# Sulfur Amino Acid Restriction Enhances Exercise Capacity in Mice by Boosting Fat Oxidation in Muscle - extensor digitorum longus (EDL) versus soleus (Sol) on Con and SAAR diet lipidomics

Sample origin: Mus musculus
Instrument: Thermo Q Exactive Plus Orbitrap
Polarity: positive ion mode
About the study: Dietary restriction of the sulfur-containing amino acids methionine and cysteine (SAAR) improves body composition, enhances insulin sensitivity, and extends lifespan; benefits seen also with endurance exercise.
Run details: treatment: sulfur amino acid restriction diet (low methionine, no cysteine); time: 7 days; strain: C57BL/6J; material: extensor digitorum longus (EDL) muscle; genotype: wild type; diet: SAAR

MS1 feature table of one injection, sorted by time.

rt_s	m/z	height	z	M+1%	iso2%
862	272.185	6.7e4	-	-	-
862	584.473	6.2e4	-	-	-
863	847.732	2.4e5	-	-	-
863	792.710	1.2e5	-	-	-
863	700.634	9.5e4	-	-	-
863	284.331	6.7e4	-	-	-
863	500.486	6.1e4	-	-	-
863	517.256	5.8e4	-	-	-
864	840.525	2.7e5	-	-	-
864	798.540	2.4e5	1	50	-
864	864.569	2.0e5	-	-	-
864	771.575	1.5e5	2	89	-
864	835.732	1.3e5	-	-	-
864	761.253	1.1e5	-	-	-
864	877.700	8.8e4	-	-	-
864	787.704	8.6e4	-	-	-
864	840.776	6.4e4	-	-	-
864	792.736	5.7e4	-	-	-
866	816.590	2.0e5	-	-	-
866	748.585	1.3e5	-	-	-
866	842.521	8.1e4	-	-	-
866	692.522	7.7e4	-	-	-
867	431.242	5.7e4	-	-	-
867	672.525	5.4e4	-	-	-
869	728.603	2.9e5	1	42	-
869	750.584	1.8e5	1	49	-
869	519.441	1.4e5	-	-	-
869	823.603	9.5e4	-	-	-
869	691.979	6.8e4	-	-	-
869	695.644	5.1e4	-	-	-
870	745.622	2.5e5	1	44	-
870	800.520	1.6e5	-	-	-
870	816.554	1.4e5	-	-	-
870	814.572	7.7e4	-	-	-
870	821.743	5.3e4	-	-	-
871	692.601	1.4e5	-	-	-
871	786.483	1.3e5	-	-	-
871	702.536	8.4e4	-	-	-
871	818.605	8.2e4	-	-	-
871	580.602	7.4e4	-	-	-
871	534.452	6.9e4	-	-	-
871	490.228	6.4e4	-	-	-
871	640.586	6.1e4	-	-	-
871	817.757	5.7e4	-	-	-
873	565.566	6.3e4	-	-	-
874	655.318	1.4e5	-	-	-
874	517.473	1.2e5	-	-	-
874	266.284	6.7e4	-	-	-
874	719.621	5.8e4	-	-	-
874	362.217	5.3e4	-	-	-
874	424.218	5.0e4	-	-	-
876	746.510	2.1e5	1	45	-
876	722.506	1.2e5	-	-	-
876	544.457	9.1e4	-	-	-
876	908.239	7.6e4	-	-	-
876	877.469	7.4e4	-	-	-
876	533.884	6.6e4	-	-	-
876	280.162	6.6e4	-	-	-
876	531.271	6.4e4	-	-	-
876	408.368	5.8e4	-	-	-
877	756.327	1.3e5	-	-	-
877	451.303	6.6e4	-	-	-
877	798.601	6.5e4	-	-	-
877	532.348	5.9e4	-	-	-
877	589.948	5.6e4	-	-	-
877	526.502	5.2e4	-	-	-
877	754.431	5.1e4	-	-	-
878	740.520	2.0e5	1	48	-
878	794.600	1.3e5	-	-	-
878	749.587	9.9e4	-	-	-
878	538.520	8.0e4	-	-	-
878	804.553	7.9e4	-	-	-
878	520.436	7.8e4	-	-	-
878	474.306	6.5e4	-	-	-
878	626.591	5.5e4	-	-	-
878	446.311	5.1e4	-	-	-
880	593.942	1.1e5	-	-	-
880	616.462	5.6e4	-	-	-
880	668.666	5.2e4	-	-	-
881	941.560	2.7e5	1	54	-
881	857.083	1.8e5	-	-	-
881	818.507	1.0e5	-	-	-
881	762.558	8.8e4	-	-	-
881	833.831	7.0e4	-	-	-
881	528.411	5.7e4	-	-	-
881	904.692	5.7e4	-	-	-
883	872.556	1.6e5	1	73	-
883	828.755	1.2e5	-	-	-
883	845.589	8.7e4	-	-	-
883	938.586	8.5e4	-	-	-
883	889.779	5.6e4	-	-	-
884	914.541	1.7e5	1	53	-
884	833.085	1.4e5	-	-	-
884	498.400	6.3e4	-	-	-
884	432.280	6.1e4	-	-	-
884	574.316	6.1e4	-	-	-
884	272.185	5.7e4	-	-	-
884	715.645	5.6e4	-	-	-
884	711.716	5.2e4	-	-	-
884	380.337	4.5e4	-	-	-
885	720.591	1.7e5	1	41	-
885	893.560	9.8e4	-	-	-
885	613.567	8.5e4	-	-	-
885	630.593	7.8e4	-	-	-
885	846.278	7.2e4	-	-	-
885	844.583	7.1e4	-	-	-
887	394.346	1.3e5	-	-	-
887	917.561	9.0e4	-	-	-
887	700.671	8.6e4	-	-	-
887	794.507	7.9e4	-	-	-
887	633.532	7.1e4	-	-	-
887	674.620	5.7e4	-	-	-
887	821.743	5.7e4	-	-	-
887	445.367	5.2e4	-	-	-
888	820.583	7.0e4	-	-	-
888	762.726	6.0e4	-	-	-
890	778.722	1.8e5	-	-	-
890	842.569	7.4e4	-	-	-
890	690.019	5.4e4	-	-	-
890	490.337	5.1e4	-	-	-
891	860.617	1.8e5	1	58	-
891	332.331	6.6e4	-	-	-
891	792.736	6.3e4	-	-	-
891	817.757	5.9e4	-	-	-
891	460.290	5.4e4	-	-	-
893	741.687	1.5e5	1	48	-
893	921.494	1.3e5	-	-	-
893	888.776	9.7e4	-	-	-
893	552.484	7.6e4	-	-	-
893	279.231	6.2e4	-	-	-
893	399.357	6.0e4	-	-	-
893	848.734	5.9e4	-	-	-
894	811.702	2.6e5	1	56	-
894	371.326	9.3e4	-	-	-
894	665.581	8.7e4	-	-	-
894	745.684	8.0e4	-	-	-
894	981.860	6.5e4	-	-	-
894	852.491	6.5e4	-	-	-
895	651.535	3.1e5	1	46	-
895	631.516	2.4e5	-	-	-
895	858.598	2.3e5	1	53	-
895	909.668	2.3e5	1	61	-
895	891.658	1.6e5	-	-	-
895	560.394	1.5e5	-	-	-
895	500.337	1.5e5	-	-	-
895	879.658	1.4e5	-	-	-
895	705.613	1.4e5	1	65	-
895	763.703	1.3e5	-	-	-
895	564.535	1.3e5	-	-	-
895	692.262	1.1e5	-	-	-
895	608.394	7.6e4	-	-	-
895	518.348	7.6e4	-	-	-
895	764.524	7.2e4	-	-	-
895	256.263	6.2e4	-	-	-
897	724.680	1.8e5	1	60	-
897	865.643	1.4e5	1	50	-
897	607.392	1.0e5	-	-	-
897	418.279	8.5e4	-	-	-
897	762.699	7.7e4	-	-	-
897	627.476	7.2e4	-	-	-
897	827.697	6.4e4	-	-	-
897	484.384	6.4e4	-	-	-
898	698.666	1.1e5	-	-	-
898	721.645	9.3e4	-	-	-
898	719.621	8.0e4	-	-	-
898	894.477	7.7e4	-	-	-
898	446.290	7.6e4	-	-	-
898	352.321	7.6e4	-	-	-
898	692.015	5.9e4	-	-	-
900	739.703	2.9e5	-	-	-
900	642.603	1.5e5	1	41	-
900	812.517	1.5e5	1	63	-
900	781.620	1.4e5	-	-	-
900	922.499	7.1e4	-	-	-
900	506.348	6.5e4	-	-	-
900	688.984	5.4e4	-	-	-
900	409.382	5.4e4	-	-	-
901	712.681	1.4e5	-	-	-
901	690.263	1.3e5	-	-	-
901	647.558	9.7e4	-	-	-
901	646.011	7.3e4	-	-	-
901	589.948	6.0e4	-	-	-
902	547.400	1.3e5	-	-	-
902	556.493	1.0e5	-	-	-
902	709.026	9.8e4	-	-	-
902	840.550	8.3e4	-	-	-
904	582.593	2.5e5	1	50	-
904	550.218	1.9e5	-	-	-
904	654.651	1.6e5	-	-	-
904	754.618	1.4e5	1	49	-
904	283.282	7.0e4	-	-	-
904	383.399	6.5e4	-	-	-
904	284.331	6.1e4	-	-	-
904	490.337	5.6e4	-	-	-
905	465.377	3.1e5	-	-	-
905	784.583	1.6e5	1	45	-
905	585.240	7.7e4	-	-	-
905	802.598	7.4e4	-	-	-
905	732.551	6.2e4	-	-	-
905	432.280	5.8e4	-	-	-
907	848.615	3.2e5	1	58	-
907	873.422	2.6e5	1	40	-
907	819.375	1.5e5	-	-	-
907	746.507	1.2e5	-	-	-
907	706.562	9.5e4	-	-	-
908	818.605	2.5e5	1	49	-
908	834.375	1.7e5	-	-	-
908	363.156	1.1e5	-	-	-
908	800.616	1.0e5	-	-	-
908	311.313	6.6e4	-	-	-
908	516.209	6.0e4	-	-	-
908	584.473	5.8e4	-	-	-
909	785.653	1.7e5	-	-	-
909	824.616	9.4e4	-	-	-
911	547.346	1.3e5	-	-	-
911	650.572	9.2e4	-	-	-
912	563.467	3.1e5	1	38	-
912	686.556	7.9e4	-	-	-
912	474.306	7.0e4	-	-	-
912	891.893	6.8e4	-	-	-
912	813.764	6.6e4	-	-	-
912	424.218	6.2e4	-	-	-
912	432.296	5.9e4	-	-	-
914	770.570	2.4e5	1	53	-
914	761.654	1.9e5	-	-	-
914	895.576	9.7e4	-	-	-
915	582.509	1.7e5	1	37	-
915	862.632	1.0e5	-	-	-
915	755.702	9.3e4	-	-	-
915	574.316	7.6e4	-	-	-
915	431.242	7.6e4	-	-	-
915	446.347	7.5e4	-	-	-
915	378.212	6.7e4	-	-	-
915	341.174	6.3e4	-	-	-
915	394.346	5.5e4	-	-	-
915	733.666	5.5e4	-	-	-
915	845.753	5.0e4	-	-	-
916	772.523	2.8e5	1	48	-
916	833.651	1.7e5	1	52	-
916	682.562	8.4e4	-	-	-
916	520.436	7.5e4	-	-	-
916	530.403	7.3e4	-	-	-
918	756.635	3.0e5	1	55	-
918	778.616	2.2e5	1	40	-
918	828.551	1.9e5	1	56	-
918	762.656	9.5e4	-	-	-
918	256.263	6.7e4	-	-	-
918	772.614	6.5e4	-	-	-
918	798.645	6.0e4	-	-	-
918	783.715	5.2e4	-	-	-
918	796.711	5.1e4	-	-	-
919	774.645	1.6e5	1	45	-
919	723.382	6.5e4	-	-	-
919	858.765	6.1e4	-	-	-
919	709.612	5.3e4	-	-	-
919	528.517	5.2e4	-	-	-
921	838.632	2.1e5	1	64	-
921	608.525	1.8e5	1	47	-
921	721.798	1.6e5	-	-	-
921	773.653	1.1e5	-	-	-
921	838.533	7.9e4	-	-	-
921	462.306	6.2e4	-	-	-
921	518.348	5.7e4	-	-	-
922	547.472	1.7e5	-	-	-
922	890.889	1.1e5	-	-	-
922	564.499	9.5e4	-	-	-
922	796.625	9.4e4	-	-	-
922	476.322	8.0e4	-	-	-
922	875.764	6.3e4	-	-	-
922	488.322	5.2e4	-	-	-
923	708.733	1.9e5	1	50	-
923	824.661	9.4e4	-	-	-
923	570.509	9.0e4	-	-	-
923	694.718	7.9e4	-	-	-
923	647.423	7.8e4	-	-	-
923	782.650	6.0e4	-	-	-
925	713.532	2.7e5	-	-	-
925	774.541	2.6e5	1	56	-
925	493.408	1.1e5	-	-	-
925	722.749	9.3e4	-	-	-
926	683.350	2.3e5	1	33	-
926	799.668	1.1e5	-	-	-
926	790.535	8.2e4	-	-	-
926	279.232	6.2e4	-	-	-
928	768.551	2.4e5	1	57	-
928	754.281	2.1e5	1	66	-
928	766.553	2.1e5	1	47	-
928	679.449	1.8e5	1	54	-
928	712.234	1.6e5	1	63	-
928	749.229	1.5e5	1	57	-
928	763.244	1.0e5	-	-	-
928	696.475	9.3e4	-	-	-
928	650.005	8.2e4	-	-	-
928	792.736	6.0e4	-	-	-
929	492.404	2.9e5	-	-	-
929	558.509	2.4e5	-	-	-
929	632.528	2.4e5	1	44	-
929	714.535	1.4e5	-	-	-
929	766.281	1.3e5	1	66	-
929	862.632	1.2e5	-	-	-
929	529.462	9.0e4	-	-	-
929	609.593	7.8e4	-	-	-
929	441.412	7.5e4	-	-	-
931	709.580	2.7e5	-	-	-
931	653.656	2.1e5	-	-	-
931	716.559	1.5e5	-	-	-
931	896.292	1.2e5	-	-	-
931	639.641	1.1e5	-	-	-
931	809.490	8.8e4	-	-	-
931	647.572	7.5e4	-	-	-
931	817.757	7.4e4	-	-	-
932	800.556	2.8e5	1	53	-
932	796.581	1.9e5	1	42	-
932	891.337	1.5e5	-	-	-
932	327.201	7.8e4	-	-	-
932	663.581	7.4e4	-	-	-
932	408.368	5.6e4	-	-	-
933	686.655	1.7e5	1	56	-
933	648.523	1.0e5	-	-	-
933	758.652	1.0e5	-	-	-
933	344.315	7.7e4	-	-	-
933	269.099	6.4e4	-	-	-
935	720.795	2.4e5	-	-	-
935	734.811	8.6e4	-	-	-
935	424.217	6.8e4	-	-	-
936	634.541	2.1e5	1	58	-
936	784.777	1.0e5	-	-	-
936	418.279	6.9e4	-	-	-
936	256.263	6.3e4	-	-	-
936	445.223	6.0e4	-	-	-
938	700.607	2.5e5	-	-	-
938	830.647	2.1e5	1	55	-
938	769.717	2.0e5	-	-	-
938	523.472	1.5e5	-	-	-
938	361.326	1.5e5	-	-	-
938	919.879	1.4e5	1	75	-
938	458.347	1.0e5	-	-	-
938	772.585	8.1e4	-	-	-
938	332.331	5.7e4	-	-	-
939	288.253	1.1e5	-	-	-
939	483.440	1.0e5	-	-	-
939	790.588	9.6e4	-	-	-
939	692.015	9.2e4	-	-	-
940	836.594	2.8e5	1	46	-
940	515.412	2.6e5	-	-	-
940	892.693	2.4e5	-	-	-
940	820.583	2.0e5	-	-	-
940	495.230	1.8e5	-	-	-
940	818.584	1.2e5	-	-	-
940	689.981	9.3e4	-	-	-
942	850.610	3.1e5	1	36	-
942	749.538	3.0e5	-	-	-
942	495.238	2.6e5	-	-	-
942	806.620	2.4e5	-	-	-
942	749.905	2.2e5	1	53	-
942	817.563	1.8e5	-	-	-
942	552.308	1.8e5	-	-	-
942	920.724	1.8e5	1	70	-
942	647.644	1.8e5	-	-	-
942	608.379	1.6e5	-	-	-
942	763.896	1.3e5	-	-	-
942	776.536	1.2e5	-	-	-
942	304.299	1.1e5	-	-	-
943	778.553	3.1e5	1	52	-
943	800.536	2.5e5	1	61	-
943	689.532	2.4e5	1	49	-
943	751.217	2.2e5	1	50	-
943	694.495	2.2e5	-	-	-
943	551.304	2.0e5	-	-	-
943	471.214	1.7e5	-	-	-
943	544.418	1.6e5	-	-	-
943	794.583	1.5e5	-	-	-
943	864.625	1.4e5	-	-	-
943	765.246	1.3e5	-	-	-
943	871.647	1.2e5	-	-	-
943	804.717	1.1e5	-	-	-
943	737.177	8.3e4	-	-	-
945	809.649	2.7e5	1	71	-
945	704.557	1.6e5	-	-	-
945	701.409	1.6e5	-	-	-
945	549.488	1.3e5	-	-	-
945	607.370	1.3e5	-	-	-
945	589.480	1.3e5	-	-	-
945	702.212	9.4e4	-	-	-
945	804.604	8.5e4	-	-	-
946	846.599	1.2e5	-	-	-
946	261.130	1.1e5	-	-	-
946	363.156	1.1e5	-	-	-
946	600.468	9.5e4	-	-	-
947	679.635	9.2e4	-	-	-
947	453.224	8.7e4	-	-	-
947	968.882	8.0e4	-	-	-
949	768.734	1.9e5	-	-	-
949	728.588	7.6e4	-	-	-
950	788.750	3.1e5	-	-	-
950	711.381	1.0e5	-	-	-
950	790.631	8.0e4	-	-	-
950	701.026	7.3e4	-	-	-
952	682.681	2.6e5	-	-	-
952	572.525	1.4e5	-	-	-
